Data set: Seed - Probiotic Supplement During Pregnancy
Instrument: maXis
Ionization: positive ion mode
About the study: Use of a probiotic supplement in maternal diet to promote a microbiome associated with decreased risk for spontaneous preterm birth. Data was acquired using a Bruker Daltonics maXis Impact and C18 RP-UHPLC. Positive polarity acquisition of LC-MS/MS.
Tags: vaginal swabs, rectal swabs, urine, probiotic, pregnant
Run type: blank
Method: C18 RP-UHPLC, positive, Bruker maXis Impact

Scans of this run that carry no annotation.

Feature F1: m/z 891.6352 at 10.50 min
msms <- data.frame(MZ = c(117.0903, 175.1324, 186.1246, 389.2528, 447.2925, 505.3370, 563.3750, 621.4200, 737.5068, 888.1074),
  abundance = c(99, 70, 66, 80, 87, 100, 72, 62, 85, 73))

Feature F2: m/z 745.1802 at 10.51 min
msms <- data.frame(MZ = c(87.0438, 99.0788, 115.0740, 117.0901, 175.1323, 233.1743, 447.2932, 563.3790, 737.5051, 745.1802),
  abundance = c(2, 1, 2, 2, 2, 1, 1, 1, 2, 100))

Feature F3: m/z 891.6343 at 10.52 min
msms <- data.frame(MZ = c(117.0909, 175.1325, 355.0706, 371.1011, 389.2522, 447.2943, 505.3354, 563.3777, 621.4173, 737.5046),
  abundance = c(31, 31, 100, 25, 31, 29, 28, 27, 32, 27))

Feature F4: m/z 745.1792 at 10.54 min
msms <- data.frame(MZ = c(115.0741, 117.0903, 175.1325, 233.1761, 496.8281, 505.3303, 563.3809, 679.4636, 737.5035, 745.1804),
  abundance = c(2, 3, 4, 1, 1, 1, 1, 1, 1, 100))

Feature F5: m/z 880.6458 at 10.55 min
msms <- data.frame(MZ = c(87.0441, 99.0793, 108.0858, 115.0752, 117.0904, 137.1065, 157.1221, 166.1259, 175.1320, 233.1736),
  abundance = c(43, 23, 72, 44, 97, 33, 24, 24, 100, 41))

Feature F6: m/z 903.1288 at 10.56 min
msms <- data.frame(MZ = c(389.2540, 447.2959, 679.4634, 901.6204, 903.1287),
  abundance = c(1, 1, 1, 3, 100))

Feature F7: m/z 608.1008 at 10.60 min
msms <- data.frame(MZ = c(79.0644, 175.1323, 203.0927, 247.0438, 313.2035, 328.1813, 331.2061, 438.2846, 447.2932, 605.4316),
  abundance = c(87, 94, 69, 64, 100, 62, 89, 78, 89, 78))

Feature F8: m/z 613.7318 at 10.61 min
msms <- data.frame(MZ = c(117.0892, 175.1309, 389.2493, 447.2963, 563.3712, 609.7457, 610.0834, 610.4168, 610.7518, 611.0832),
  abundance = c(6, 7, 6, 10, 7, 8, 40, 100, 42, 9))

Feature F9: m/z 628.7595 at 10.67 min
msms <- data.frame(MZ = c(108.0866, 175.1328, 190.9025, 249.0625, 262.1321, 355.0642, 356.0742, 447.2902, 628.7610),
  abundance = c(2, 2, 2, 2, 2, 2, 1, 3, 100))

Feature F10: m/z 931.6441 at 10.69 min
msms <- data.frame(MZ = c(117.0923, 186.1211, 261.1081, 911.6287, 931.6464),
  abundance = c(2, 2, 1, 2, 100))

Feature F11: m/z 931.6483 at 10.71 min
msms <- data.frame(MZ = c(87.0424, 115.0733, 175.1332, 233.1726, 505.3294, 563.3785, 679.4579, 737.4968, 853.5737, 931.6476),
  abundance = c(1, 1, 1, 1, 1, 1, 1, 1, 1, 100))

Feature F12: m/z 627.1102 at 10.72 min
msms <- data.frame(MZ = c(117.0932, 175.1326, 186.1228, 232.1132, 355.0688, 389.2513, 447.2929, 621.4132, 624.0342, 625.0448),
  abundance = c(14, 11, 10, 12, 15, 10, 11, 14, 100, 16))

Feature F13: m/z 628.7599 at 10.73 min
msms <- data.frame(MZ = c(79.0629, 99.0810, 115.0749, 117.0897, 409.2654, 438.2890, 447.2856, 505.3329, 621.4167, 628.7604),
  abundance = c(1, 1, 1, 2, 1, 1, 1, 1, 1, 100))

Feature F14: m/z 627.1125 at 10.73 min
msms <- data.frame(MZ = c(115.0735, 175.1328, 233.1723, 329.1760, 389.2544, 447.2966, 505.3267, 621.4240, 624.0352, 625.0388),
  abundance = c(14, 21, 15, 11, 11, 17, 13, 13, 100, 20))

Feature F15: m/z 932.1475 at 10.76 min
msms <- data.frame(MZ = c(115.0757, 118.0926, 157.1218, 175.1326, 186.1251, 447.2871, 621.4183, 679.4601, 930.6383, 932.1491),
  abundance = c(1, 1, 1, 1, 1, 1, 1, 1, 7, 100))

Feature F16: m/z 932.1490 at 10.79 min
msms <- data.frame(MZ = c(117.0904, 175.1337, 186.1221, 389.2519, 447.2952, 621.4232, 737.5165, 795.5526, 930.6431, 932.1489),
  abundance = c(1, 1, 1, 1, 1, 1, 1, 1, 5, 100))

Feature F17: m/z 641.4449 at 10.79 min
msms <- data.frame(MZ = c(117.0910, 175.1309, 313.1983, 389.2508, 447.2937, 467.3098, 505.3356, 506.3384, 563.3759, 621.4172),
  abundance = c(58, 34, 33, 85, 95, 40, 64, 31, 69, 100))

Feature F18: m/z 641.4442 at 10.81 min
msms <- data.frame(MZ = c(117.0915, 371.2386, 380.2419, 389.2480, 409.2640, 438.2885, 447.2916, 505.3358, 563.3784, 621.4186),
  abundance = c(39, 37, 34, 61, 30, 37, 100, 83, 77, 99))

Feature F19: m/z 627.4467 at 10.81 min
msms <- data.frame(MZ = c(87.0447, 117.0908, 175.1315, 203.0917, 389.2571, 447.2895, 467.3086, 563.3771, 621.4123, 624.0346),
  abundance = c(38, 62, 34, 24, 28, 33, 31, 29, 35, 100))

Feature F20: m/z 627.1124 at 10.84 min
msms <- data.frame(MZ = c(87.0441, 117.0898, 233.1742, 249.0603, 438.2864, 447.2897, 505.3343, 525.3526, 621.4244, 624.0336),
  abundance = c(22, 59, 32, 20, 32, 27, 23, 22, 23, 100))

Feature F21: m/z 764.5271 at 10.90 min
msms <- data.frame(MZ = c(117.0903, 175.1336, 380.2412, 438.2949, 447.2932, 467.3125, 525.3564, 561.3904, 583.8967, 764.5283),
  abundance = c(8, 8, 2, 3, 2, 2, 2, 2, 3, 100))

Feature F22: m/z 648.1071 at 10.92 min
msms <- data.frame(MZ = c(87.0429, 115.0725, 117.9586, 175.1338, 337.1076, 387.2368, 503.3170, 505.3401, 619.4078, 648.1068),
  abundance = c(2, 2, 1, 1, 8, 1, 1, 2, 2, 100))

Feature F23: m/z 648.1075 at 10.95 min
msms <- data.frame(MZ = c(115.0741, 117.0915, 189.0021, 337.1049, 338.1043, 380.2457, 389.2514, 445.2796, 505.3369, 648.1078),
  abundance = c(1, 2, 1, 5, 1, 1, 2, 2, 1, 100))

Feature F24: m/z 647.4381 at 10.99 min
msms <- data.frame(MZ = c(117.0906, 175.1317, 337.1054, 389.2493, 447.2873, 467.3083, 525.3518, 563.3798, 621.4265, 647.4358),
  abundance = c(6, 4, 12, 6, 5, 6, 4, 6, 7, 100))

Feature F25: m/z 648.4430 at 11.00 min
msms <- data.frame(MZ = c(99.0809, 117.0898, 175.1317, 337.1059, 389.2557, 409.2647, 447.2930, 563.3801, 621.4252, 648.4422),
  abundance = c(1, 1, 1, 2, 1, 1, 1, 1, 1, 100))

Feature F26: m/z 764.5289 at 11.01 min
msms <- data.frame(MZ = c(99.0799, 108.0854, 117.0903, 175.1316, 186.1237, 409.2663, 447.2954, 467.3135, 737.5025, 764.5266),
  abundance = c(1, 2, 2, 2, 1, 1, 1, 1, 2, 100))

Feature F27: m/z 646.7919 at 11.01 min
msms <- data.frame(MZ = c(117.0896, 175.1317, 233.1717, 337.1060, 380.2438, 389.2553, 409.7716, 447.2953, 448.3011, 621.4100),
  abundance = c(82, 46, 47, 100, 42, 54, 40, 78, 39, 55))

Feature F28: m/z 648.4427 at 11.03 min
msms <- data.frame(MZ = c(117.0904, 337.1043, 389.2503, 447.2950, 467.3116, 505.3360, 563.3807, 621.4265, 648.4423),
  abundance = c(1, 1, 1, 1, 1, 1, 1, 1, 100))

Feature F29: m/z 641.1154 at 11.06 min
msms <- data.frame(MZ = c(117.0906, 380.2453, 389.2524, 409.2669, 409.7682, 438.2873, 438.7901, 447.2929, 467.3091, 496.3315),
  abundance = c(48, 79, 63, 100, 46, 80, 44, 60, 87, 50))

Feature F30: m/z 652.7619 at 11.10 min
msms <- data.frame(MZ = c(117.0909, 337.1052, 563.3780, 621.4214, 648.7708, 649.1097, 649.4461, 649.7804, 650.1126, 652.7664),
  abundance = c(12, 19, 10, 12, 17, 89, 100, 44, 10, 14))

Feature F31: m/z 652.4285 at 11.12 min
msms <- data.frame(MZ = c(337.1050, 563.3732, 621.4187, 648.1070, 648.4402, 648.7769, 649.1105, 649.4453, 649.7793, 650.1174),
  abundance = c(6, 3, 5, 3, 15, 68, 100, 59, 13, 5))

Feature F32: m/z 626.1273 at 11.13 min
msms <- data.frame(MZ = c(115.0753, 117.0907, 355.0695, 477.0025, 478.9934, 541.0039, 559.0294, 622.0278, 623.0322, 624.0344),
  abundance = c(4, 6, 5, 3, 5, 14, 6, 8, 100, 26))

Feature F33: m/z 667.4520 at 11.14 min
msms <- data.frame(MZ = c(190.9004, 325.1956, 467.3202, 648.1079, 648.4445, 648.7736, 649.1086, 664.4713, 667.4527),
  abundance = c(2, 2, 2, 8, 12, 4, 3, 4, 100))

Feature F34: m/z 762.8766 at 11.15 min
msms <- data.frame(MZ = c(115.0760, 117.0892, 409.2679, 438.2900, 467.3092, 487.3173, 496.3276, 554.3704, 612.9122, 648.1102),
  abundance = c(75, 82, 68, 100, 66, 48, 65, 58, 54, 52))

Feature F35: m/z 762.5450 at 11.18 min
msms <- data.frame(MZ = c(438.2905, 447.2958, 467.3077, 496.3322, 505.3298, 525.3495, 525.8566, 554.3752, 554.8805, 737.5051),
  abundance = c(93, 64, 69, 84, 65, 100, 66, 66, 69, 71))

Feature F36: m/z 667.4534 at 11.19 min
msms <- data.frame(MZ = c(389.2548, 438.7931, 447.2939, 467.3064, 648.1117, 648.4379, 648.7708, 649.1171, 664.4700, 667.4543),
  abundance = c(1, 1, 1, 1, 3, 3, 1, 1, 1, 100))

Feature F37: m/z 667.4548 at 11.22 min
msms <- data.frame(MZ = c(409.2647, 648.1050, 648.4442, 667.4547),
  abundance = c(1, 1, 1, 100))

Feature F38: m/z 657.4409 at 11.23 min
msms <- data.frame(MZ = c(115.0749, 380.2471, 389.2537, 409.2657, 438.2884, 447.2901, 467.3097, 467.8104, 525.3437, 657.4388),
  abundance = c(16, 12, 20, 18, 28, 12, 18, 12, 15, 100))

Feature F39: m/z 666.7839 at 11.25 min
msms <- data.frame(MZ = c(389.2507, 447.2912, 467.3096, 525.3434, 525.8537, 619.4056, 621.4216, 648.7717, 663.4715, 666.7839),
  abundance = c(1, 2, 2, 1, 2, 1, 1, 2, 1, 100))

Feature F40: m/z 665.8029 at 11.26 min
msms <- data.frame(MZ = c(186.1234, 380.7477, 438.2961, 447.2952, 467.3087, 563.3876, 621.4177, 648.1089, 648.4349, 663.4677),
  abundance = c(53, 40, 58, 38, 48, 34, 33, 56, 38, 100))

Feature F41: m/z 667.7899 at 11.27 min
msms <- data.frame(MZ = c(666.7831, 667.1175, 667.4550, 667.7897, 667.9222, 668.1243, 668.2266),
  abundance = c(10, 11, 92, 100, 1, 61, 1))

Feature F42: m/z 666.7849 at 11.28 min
msms <- data.frame(MZ = c(175.1327, 380.2470, 389.2520, 438.2874, 438.7925, 467.3127, 648.7747, 663.4664, 664.4716, 666.7838),
  abundance = c(2, 3, 3, 4, 2, 2, 3, 2, 3, 100))

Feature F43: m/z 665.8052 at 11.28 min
msms <- data.frame(MZ = c(117.0897, 389.2503, 409.2690, 438.2906, 447.2935, 467.3127, 496.3311, 621.4322, 662.5634, 663.4675),
  abundance = c(50, 57, 49, 84, 79, 100, 57, 50, 42, 50))

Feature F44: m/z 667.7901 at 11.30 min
msms <- data.frame(MZ = c(666.7814, 667.1172, 667.4548, 667.6729, 667.7896, 668.1238),
  abundance = c(5, 5, 88, 1, 100, 64))

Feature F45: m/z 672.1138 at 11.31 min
msms <- data.frame(MZ = c(87.0428, 117.0902, 174.0749, 667.7913, 668.1232, 668.4583, 668.7940, 669.1281, 669.4575, 672.1142),
  abundance = c(3, 4, 3, 5, 24, 91, 100, 41, 7, 18))

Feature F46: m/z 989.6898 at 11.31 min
msms <- data.frame(MZ = c(711.1967, 764.1855, 989.6897),
  abundance = c(2, 5, 100))

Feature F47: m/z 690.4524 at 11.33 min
msms <- data.frame(MZ = c(667.4558, 667.7889, 668.1288, 668.4581, 668.7894, 669.1343, 669.5576, 686.7991, 687.1288, 687.4615),
  abundance = c(77, 100, 57, 20, 7, 2, 2, 7, 5, 5))

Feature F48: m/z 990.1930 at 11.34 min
msms <- data.frame(MZ = c(667.4630, 764.5256, 764.8462, 829.8339, 964.0005, 988.6695, 990.1904),
  abundance = c(2, 2, 2, 2, 2, 2, 100))

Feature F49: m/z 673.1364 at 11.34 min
msms <- data.frame(MZ = c(117.0907, 175.1341, 233.1729, 389.2504, 429.2874, 505.3336, 563.3828, 621.4216, 622.4266, 669.4617),
  abundance = c(52, 91, 45, 42, 43, 100, 59, 48, 57, 87))

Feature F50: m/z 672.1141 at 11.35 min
msms <- data.frame(MZ = c(505.3355, 621.4222, 667.7871, 668.1230, 668.4580, 668.7918, 669.1264, 669.4598, 672.1160),
  abundance = c(2, 2, 6, 18, 100, 97, 48, 10, 15))

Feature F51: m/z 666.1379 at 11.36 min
msms <- data.frame(MZ = c(117.0894, 409.2662, 438.2885, 447.2922, 467.3101, 496.3317, 496.8398, 505.3381, 621.4257, 663.4562),
  abundance = c(70, 96, 100, 68, 87, 54, 58, 62, 53, 85))

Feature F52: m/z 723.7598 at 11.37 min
msms <- data.frame(MZ = c(666.7704, 667.4554, 667.7904, 668.1219, 668.4553, 668.7975, 685.4298, 721.4878),
  abundance = c(4, 100, 96, 82, 34, 10, 6, 4))

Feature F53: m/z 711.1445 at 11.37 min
msms <- data.frame(MZ = c(287.1422, 667.4635, 667.7897, 668.1257, 668.4502, 686.4716, 687.4787, 708.1646, 709.1650, 711.1463),
  abundance = c(8, 31, 34, 21, 8, 7, 6, 16, 12, 100))

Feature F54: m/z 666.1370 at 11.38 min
msms <- data.frame(MZ = c(380.2452, 389.2544, 409.2648, 438.2932, 438.7907, 447.2912, 467.3108, 505.3285, 563.3752, 621.4225),
  abundance = c(45, 75, 74, 78, 52, 80, 100, 44, 53, 58))

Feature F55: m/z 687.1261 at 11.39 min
msms <- data.frame(MZ = c(667.4562, 667.7891, 668.1224, 668.4579, 668.7892, 685.4351, 687.1350),
  abundance = c(99, 100, 49, 20, 9, 12, 35))

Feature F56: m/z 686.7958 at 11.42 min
msms <- data.frame(MZ = c(115.0764, 520.1439, 667.4554, 667.7889, 668.1225, 668.4557, 668.7858, 669.1219, 686.8001),
  abundance = c(2, 2, 80, 75, 40, 20, 5, 3, 100))

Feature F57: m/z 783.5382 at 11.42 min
msms <- data.frame(MZ = c(667.4545, 667.7915, 668.1227, 668.4521, 764.1945, 764.5273, 764.8578, 765.1905, 765.5276, 783.5369),
  abundance = c(8, 9, 10, 6, 17, 15, 10, 10, 5, 100))

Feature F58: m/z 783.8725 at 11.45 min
msms <- data.frame(MZ = c(667.4570, 667.7886, 668.1136, 668.7849, 764.1893, 764.5289, 764.8618, 765.1857, 781.1902, 783.8741),
  abundance = c(6, 8, 4, 3, 21, 15, 13, 6, 3, 100))

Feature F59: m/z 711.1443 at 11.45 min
msms <- data.frame(MZ = c(667.4564, 667.7906, 668.1262, 686.1316, 686.4705, 686.7994, 687.1420, 687.4681, 709.1675, 711.1442),
  abundance = c(16, 28, 10, 17, 24, 22, 12, 12, 15, 100))

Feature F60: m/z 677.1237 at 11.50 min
msms <- data.frame(MZ = c(337.1047, 365.1371, 389.2560, 408.2611, 524.3456, 563.3730, 621.4279, 661.4463, 661.7791, 677.1204),
  abundance = c(10, 7, 13, 7, 7, 8, 8, 7, 8, 100))
